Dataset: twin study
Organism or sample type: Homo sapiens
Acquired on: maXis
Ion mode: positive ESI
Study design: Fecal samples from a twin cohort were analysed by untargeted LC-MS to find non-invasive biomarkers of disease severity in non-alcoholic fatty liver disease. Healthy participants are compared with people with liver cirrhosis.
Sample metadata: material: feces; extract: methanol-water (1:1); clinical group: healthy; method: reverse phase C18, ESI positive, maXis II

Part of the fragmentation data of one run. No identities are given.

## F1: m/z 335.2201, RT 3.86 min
167.1120,3
179.0728,2
185.1331,4
226.1170,3
227.1261,3
227.9879,3
252.8549,3
265.0541,3
269.2405,3
282.8892,3
285.1353,5
289.0943,2
290.1011,3
294.1534,3
302.2202,2
302.7241,6
304.6835,3
306.1856,4
314.6681,4
316.1732,4
317.2063,3
319.2496,3
330.0423,2
333.1030,3
333.2052,11
333.2491,4
333.2975,5
335.2187,100

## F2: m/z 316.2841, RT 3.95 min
80.0484,1
81.0693,2
82.0642,1
83.0835,1
91.0520,1
95.0839,1
97.1096,1
105.0686,1
110.1057,1
112.0764,1
135.0793,1
161.1270,1
168.0821,1
219.2087,1
236.2343,1
245.2345,1
250.2557,1
252.2758,1
262.2581,3
263.2519,1
264.2453,1
279.2324,1
280.2642,13
281.2687,4
298.2744,27
299.2770,4
311.1589,1
316.2852,100

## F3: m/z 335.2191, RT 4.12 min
110.1022,11
115.0620,7
126.9694,5
153.0589,9
174.0760,13
207.0947,10
212.1589,14
243.2159,10
257.0963,9
271.1159,10
275.9455,7
294.2074,14
306.1397,9
319.2789,7
324.2145,7
325.1337,7
332.9118,5
333.0799,6
333.2041,10
333.6769,7
335.2223,100

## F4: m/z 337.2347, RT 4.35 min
193.1545,12
201.0516,6
211.1065,6
279.1252,7
335.2031,5
335.2611,12
337.2361,100

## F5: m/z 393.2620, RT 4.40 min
154.0767,6
173.1367,6
215.1806,7
244.1569,6
282.0483,5
312.1061,4
314.9745,6
327.1626,6
331.1824,5
334.3338,5
341.8574,4
347.3069,6
348.0587,6
355.2380,11
359.2909,4
361.0531,6
369.1984,6
374.3156,4
377.3109,8
388.1570,5
391.1407,3
393.2638,100

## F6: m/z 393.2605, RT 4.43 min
80.9457,8
149.1325,6
220.1412,9
280.0707,4
337.2058,4
346.2727,8
353.2844,6
355.2163,8
372.2822,8
373.2264,11
377.3121,6
378.3282,8
391.2434,5
393.2608,100

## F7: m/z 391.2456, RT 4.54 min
157.0944,3
177.0060,5
201.1081,4
209.1089,6
226.9932,4
245.1388,4
275.0557,7
315.2971,7
331.3110,3
359.3538,3
391.2458,100

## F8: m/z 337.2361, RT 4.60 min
83.0839,12
95.0851,6
118.9204,7
161.0797,9
199.0639,14
205.0174,7
245.1206,11
263.1176,9
295.0567,12
315.7284,10
321.0708,7
335.2258,9
337.2388,100

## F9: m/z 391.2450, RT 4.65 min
116.0557,9
140.9947,5
168.1366,7
184.9559,6
219.1433,11
219.2116,9
323.8481,6
331.3165,5
344.2517,4
344.2823,8
345.2698,6
354.2574,12
356.2526,5
375.2902,6
385.1914,5
389.2420,6
391.2429,100

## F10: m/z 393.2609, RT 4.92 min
94.0699,3
105.0694,2
109.0975,3
117.0669,4
122.1010,3
133.1066,2
147.0761,3
161.1368,4
171.1027,3
176.1420,4
178.1273,2
188.1501,3
189.1561,3
213.0488,2
241.1380,2
241.2160,4
242.2079,3
325.2005,3
335.1466,2
335.1884,4
337.2036,2
337.2710,7
357.2884,3
359.3133,5
389.2192,2
391.2282,2
391.3033,20
393.2590,100

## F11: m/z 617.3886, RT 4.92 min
85.0270,7
112.0450,6
115.0823,8
142.0359,5
163.0066,8
172.1217,6
184.0478,6
194.9887,6
219.2080,7
223.0224,6
259.0807,7
268.9287,5
277.0856,32
278.8221,7
289.0754,7
305.2534,6
311.8195,10
317.1827,7
317.2173,6
319.2182,7
325.1889,6
356.1616,7
368.6893,6
389.2043,9
525.3395,12
526.3542,5
540.0045,5
617.3870,100

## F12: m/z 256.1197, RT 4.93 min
135.0545,4
151.0410,4
156.0702,5
164.0466,4
167.0634,5
168.0673,4
169.0742,4
174.0721,6
175.0769,4
181.0755,21
187.0803,11
188.0812,8
189.0916,16
193.0754,4
196.1033,31
197.1013,12
200.0787,6
201.0840,4
202.0819,8
203.1042,19
205.1048,5
215.1051,40
217.1044,21
226.1095,100
229.0953,6
235.1061,4
238.1066,14
256.1230,11

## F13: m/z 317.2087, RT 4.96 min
82.0746,5
83.0852,7
97.0257,7
105.0752,4
123.1176,6
124.0739,4
133.1007,7
136.1198,7
143.9604,6
147.0859,4
149.0960,5
149.1341,5
151.0624,3
175.0755,7
197.1275,7
203.1863,5
207.1553,8
237.2249,5
269.2453,7
270.2585,5
281.2834,6
298.3133,10
299.3067,4
299.3303,7
300.2009,6
300.3317,3
315.2319,7
317.2093,100

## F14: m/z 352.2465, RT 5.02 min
105.0141,8
127.1199,12
151.0889,7
185.0093,8
250.0366,10
252.8383,4
275.2778,7
290.0309,6
301.1786,12
315.1580,6
323.9202,5
327.1716,6
327.2043,10
332.2542,7
350.0703,9
350.2750,7
350.3191,11
352.2467,100

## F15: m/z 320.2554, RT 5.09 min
81.0675,7
109.0993,16
113.0598,7
121.0985,5
163.1411,11
165.0662,8
175.1344,10
177.1640,9
182.9328,6
199.1044,11
211.0609,7
248.9337,8
256.2146,8
278.9745,5
283.2097,8
299.1523,9
302.2524,11
318.2060,11
318.2501,12
320.2568,100

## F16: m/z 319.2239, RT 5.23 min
97.0264,7
110.0590,6
123.0815,4
135.1212,10
142.0536,5
149.1266,8
228.0429,3
238.0659,9
255.3068,4
255.9088,5
263.2318,3
285.1277,7
286.1553,7
287.0565,7
317.1982,5
319.2253,100

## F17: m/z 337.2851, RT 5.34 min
81.0706,14
83.0818,10
86.1039,12
94.0582,10
99.0557,44
122.1201,14
139.0074,8
175.1468,9
219.0889,11
231.0866,8
239.2304,9
240.2635,5
321.2586,8
335.1846,12
337.2862,100

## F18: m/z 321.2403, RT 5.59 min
83.0872,15
85.0985,15
97.1002,7
105.0684,7
109.0629,6
149.1286,12
169.9764,7
172.1329,11
203.0851,13
231.1597,11
233.1294,10
267.1391,10
300.8950,5
319.1647,11
319.2361,18
321.2422,100

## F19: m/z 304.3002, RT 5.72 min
80.0479,41
123.0926,4
149.1313,4
168.1094,4
178.1594,4
183.2069,3
216.1166,5
232.2061,2
257.2332,3
304.3008,100

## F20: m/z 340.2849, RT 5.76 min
81.0685,7
91.0586,7
109.0976,8
111.1114,5
114.1267,7
121.1022,9
130.0603,8
130.9648,6
163.1440,7
165.1288,8
172.1292,11
173.1326,11
184.1674,9
214.1428,5
223.1978,10
231.0739,7
231.1201,9
234.9016,4
245.2306,6
263.2320,8
264.1728,11
264.2358,9
267.1479,4
275.8651,6
280.2574,5
298.2814,32
338.2711,8
340.2853,100

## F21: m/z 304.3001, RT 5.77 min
80.0464,32
81.0525,7
227.1996,7
247.2385,5
302.6827,5
304.3009,100

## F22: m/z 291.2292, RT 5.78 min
141.0374,60
159.9713,94
166.0858,100
168.0990,60
199.1457,51
271.1760,77

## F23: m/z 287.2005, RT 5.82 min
95.0830,56
109.0665,74
117.0596,22
131.0869,41
135.0846,72
136.0726,37
142.0616,46
149.0895,41
153.1287,39
156.0908,65
159.0733,35
173.1362,50
174.1285,35
181.1278,26
187.1509,24
191.1422,100
192.1432,35
193.0685,35
212.1515,33
239.1012,30
285.3340,44

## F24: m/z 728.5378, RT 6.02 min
112.0288,5
123.1153,2
128.0723,2
138.0569,2
149.0271,3
150.0233,2
153.0664,2
187.1148,3
189.0020,2
197.1263,5
215.0293,3
215.1175,2
281.1531,3
337.2064,8
371.7608,4
374.2592,29
374.7560,15
375.2486,3
377.2660,100
378.2719,25
394.7551,2
411.2034,2
413.2041,2
414.3016,2
447.1916,2
568.4725,2
574.3253,3
674.8171,2

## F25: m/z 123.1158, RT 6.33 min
81.0705,25
83.0611,6
95.0812,4
123.1160,100

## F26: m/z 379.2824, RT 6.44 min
85.0233,9
85.0793,16
87.0979,14
123.1179,13
124.0515,10
142.0833,13
149.0096,11
150.0627,8
221.1791,8
265.2492,11
269.1106,8
292.2949,9
339.2139,13
345.1688,12
376.8127,14
377.2079,13
377.2642,29
377.3277,6
379.2879,100

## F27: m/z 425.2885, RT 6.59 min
120.0796,7
122.1034,5
129.0682,10
135.1177,7
166.0806,11
170.9703,6
173.0933,6
176.0161,6
189.1672,5
202.1676,5
207.1986,7
214.1717,5
215.1061,6
215.1864,6
217.1961,4
217.2116,5
227.1761,7
231.1963,5
245.1805,7
247.8844,6
255.2065,5
269.2184,5
271.1454,8
351.1678,7
381.3548,7
423.3116,5
423.3722,11
425.2891,100

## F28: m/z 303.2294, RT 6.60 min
121.1006,11
141.0144,10
151.1461,9
159.1131,9
202.1318,12
241.1088,10
259.2047,5
301.1481,8
301.3020,8
303.2317,100

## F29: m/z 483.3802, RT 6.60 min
91.0494,7
113.0197,3
162.0223,4
163.0721,5
183.1199,4
190.1635,5
193.1197,9
237.1238,3
263.0717,4
267.1195,3
274.0179,5
277.1473,3
330.1174,4
339.1439,4
341.2592,3
378.1751,3
419.1573,3
421.2386,5
446.4402,4
453.3246,3
465.3778,5
479.5136,3
480.3415,5
480.3668,4
480.9670,3
481.3250,5
481.3713,15
483.3770,100

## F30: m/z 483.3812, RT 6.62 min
107.0845,3
162.0210,7
169.0145,4
178.9410,4
198.1070,4
226.1568,5
239.1239,6
327.2865,4
341.2423,3
354.0117,3
375.0203,3
405.1693,3
434.3700,3
453.3551,2
454.3679,3
465.2787,5
466.3176,3
467.3598,6
480.3447,4
481.3650,28
483.3818,100

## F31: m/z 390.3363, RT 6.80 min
77.0439,1
83.0851,1
93.0658,1
97.1011,1
103.0541,1
120.0836,1
121.0627,34
121.1431,1
122.0672,2
124.0894,1
138.0911,29
139.0924,2
159.1160,1
182.0308,1
231.1542,1
245.1477,1
253.2449,1
259.1614,1
275.8905,1
349.1877,1
365.2993,1
371.2569,1
372.2980,1
373.2920,1
374.3086,1
380.7189,1
388.2921,1
390.3359,100

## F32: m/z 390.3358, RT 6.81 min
91.0524,1
103.0474,2
107.0871,2
109.0981,3
111.1148,1
121.0354,2
121.0626,50
122.0685,4
123.1137,2
124.0803,1
132.1000,1
138.0500,2
138.0906,46
138.1556,1
141.0889,2
154.1027,2
204.9918,2
225.0419,2
266.9491,2
270.2849,2
273.1764,1
304.3612,1
324.3238,1
328.8265,1
329.3390,2
352.7761,2
358.2354,1
390.3372,100

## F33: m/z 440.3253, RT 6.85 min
87.0543,4
91.0499,6
93.0674,6
97.0990,6
111.1172,6
139.1441,7
147.0814,5
151.0715,6
158.0355,4
160.9885,4
167.0711,4
173.1129,4
187.0057,4
187.9850,7
203.1666,8
237.0725,5
239.1571,4
281.2535,4
300.2807,5
304.8700,5
305.2910,13
333.1718,5
350.3397,10
353.1772,5
393.1820,5
422.2036,4
438.4794,5
440.3228,100

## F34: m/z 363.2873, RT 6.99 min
84.0405,11
137.1175,8
188.0455,7
294.0464,9
297.2251,9
317.3036,7
328.1960,5
339.2176,5
361.1595,8
361.3197,13
363.2864,100

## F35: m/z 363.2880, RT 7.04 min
93.0624,2
95.0805,2
113.0190,2
115.0721,2
168.0363,2
200.1517,3
213.0930,2
228.0956,1
266.2798,3
287.1254,2
359.8864,1
363.2894,100

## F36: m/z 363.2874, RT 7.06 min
95.0868,8
96.0868,8
199.1481,10
201.1156,9
210.1195,8
224.0948,9
271.8831,7
284.2656,9
287.0543,5
334.2548,11
360.8035,4
363.2887,100

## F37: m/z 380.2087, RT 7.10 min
85.0991,35
86.9493,29
116.9846,35
131.9850,36
144.9990,31
147.0106,32
167.0310,51
171.1149,40
174.9866,81
188.0166,38
189.0054,70
202.0648,29
203.0179,30
213.1071,38
215.0631,35
224.1512,32
272.1057,29
273.1086,35
311.1473,36
337.1837,35
339.1361,29
339.1823,100
355.1846,48
356.1953,52
357.1929,52
358.1965,88
360.3087,30
378.2192,32

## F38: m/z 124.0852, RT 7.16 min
116.9707,11
124.0857,100

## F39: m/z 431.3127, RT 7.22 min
79.0520,4
83.0814,4
96.0648,4
106.0654,4
133.0624,3
151.0769,4
165.0873,12
166.0873,5
177.0961,4
184.8856,3
195.0040,2
198.1361,3
204.0075,3
210.9287,4
217.1873,5
239.1391,3
273.2286,4
293.2318,3
332.2849,3
361.3640,3
369.3455,4
397.3637,3
411.3771,3
412.2574,3
413.3693,3
414.3115,3
428.3652,4
431.3091,100

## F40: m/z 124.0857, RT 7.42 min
83.0589,8
124.0859,100

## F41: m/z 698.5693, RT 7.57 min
107.0800,6
135.1183,12
139.1080,5
143.0836,5
147.1211,6
149.1326,16
158.0800,5
159.1185,7
161.1366,5
175.1387,6
177.1274,9
185.1307,5
187.1516,5
189.1648,9
201.1593,11
212.1386,5
217.1956,7
323.2709,22
324.2824,5
334.2403,8
341.2813,30
342.2971,6
416.3135,100
417.3175,24
418.3261,5
478.1650,5
495.4338,5
695.6642,6

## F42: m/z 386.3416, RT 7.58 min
77.0389,1
79.0536,2
85.0994,1
95.0850,1
98.1075,2
99.0790,2
103.0497,1
105.0681,40
106.0551,2
106.0735,3
107.0849,2
109.0968,1
122.0949,18
127.1095,2
130.0576,1
135.1097,2
163.1508,1
186.0920,2
196.1026,1
197.0760,2
255.1299,1
266.2613,1
268.2681,1
298.0881,2
330.2722,2
341.3249,2
384.3139,2
386.3424,100

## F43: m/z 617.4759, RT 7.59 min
86.0950,2
91.0532,2
107.0934,2
138.0967,2
145.9958,2
147.1179,2
198.1911,2
199.0222,3
223.0607,2
223.2030,2
301.0516,2
315.1747,2
330.2456,3
335.2168,5
337.2350,5
338.2456,2
338.3279,2
339.2485,5
356.0768,2
359.3929,2
413.9883,2
455.9843,2
475.8538,2
520.8584,2
614.3592,2
614.4441,6
615.4578,59
617.4785,100

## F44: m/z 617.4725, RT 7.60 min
93.0287,2
167.0485,3
170.0239,2
191.0626,2
199.0218,2
199.1507,2
212.0612,2
225.0348,2
249.1624,2
284.2506,2
286.0136,2
317.1995,3
323.2544,2
337.2404,7
338.2307,2
338.3107,2
339.2511,2
356.0805,2
358.0659,3
361.0329,2
397.3783,3
597.4454,2
602.5997,2
614.4492,5
615.3887,6
615.4594,39
615.5403,6
617.4764,100

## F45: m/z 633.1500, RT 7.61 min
150.0494,3
210.0083,3
223.0646,11
224.0674,5
225.0502,5
226.0510,4
227.0384,3
267.0061,3
286.0069,6
297.0825,3
299.0632,3
356.0674,4
357.0657,8
361.0092,3
361.0284,3
371.1028,14
372.1046,11
373.1006,12
374.1007,9
431.0850,6
446.1230,3
447.1230,4
629.4760,3
630.5965,16
631.4492,5
631.4906,3
631.6002,5
633.1497,100

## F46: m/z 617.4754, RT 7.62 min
102.0349,5
150.1138,6
151.0774,4
157.1002,6
201.1062,6
207.0995,6
208.0363,4
228.9114,5
255.1401,5
267.0668,7
299.0840,4
330.2511,5
337.2323,14
338.2416,4
359.0622,7
362.2793,5
375.0862,6
413.2811,6
415.9671,6
466.9845,6
529.5151,4
570.3449,5
587.2636,5
605.4462,5
614.4406,9
615.3972,23
615.4567,12
617.4788,100

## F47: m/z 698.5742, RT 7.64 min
76.0409,4
95.0840,5
135.1139,5
145.1051,2
147.1148,4
149.1306,3
161.1342,2
173.1358,4
177.1245,3
187.1503,3
189.1641,4
203.1790,2
213.1623,3
214.1655,2
215.1771,3
227.1785,2
254.1571,2
320.2202,2
323.2739,8
341.2836,17
342.2999,3
416.3165,100
417.3172,29
418.3276,3
694.6522,2
695.6431,3
696.4816,2
696.5851,3

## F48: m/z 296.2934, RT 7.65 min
81.0712,12
146.9888,10
165.1015,9
175.0709,10
238.2376,14
241.1459,10
257.2488,8
296.2906,100

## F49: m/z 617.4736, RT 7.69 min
83.0847,14
85.0976,10
113.0794,9
145.0421,18
145.1006,9
165.0964,10
169.0536,9
171.1168,9
205.1187,11
211.1160,11
214.0455,11
236.2379,12
246.9887,14
321.2269,10
335.1728,14
335.2705,13
338.2256,11
342.2969,10
355.1931,19
431.3391,11
442.1225,11
503.1769,11
601.3353,10
614.5264,11
615.4055,10
615.4632,24
615.5358,12
617.4786,100

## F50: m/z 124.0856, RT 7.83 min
83.0533,11
107.0607,6
115.9604,6
124.0855,100

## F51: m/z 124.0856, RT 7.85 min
123.0774,5
123.0958,14
123.9621,28
124.0301,6
124.0861,100
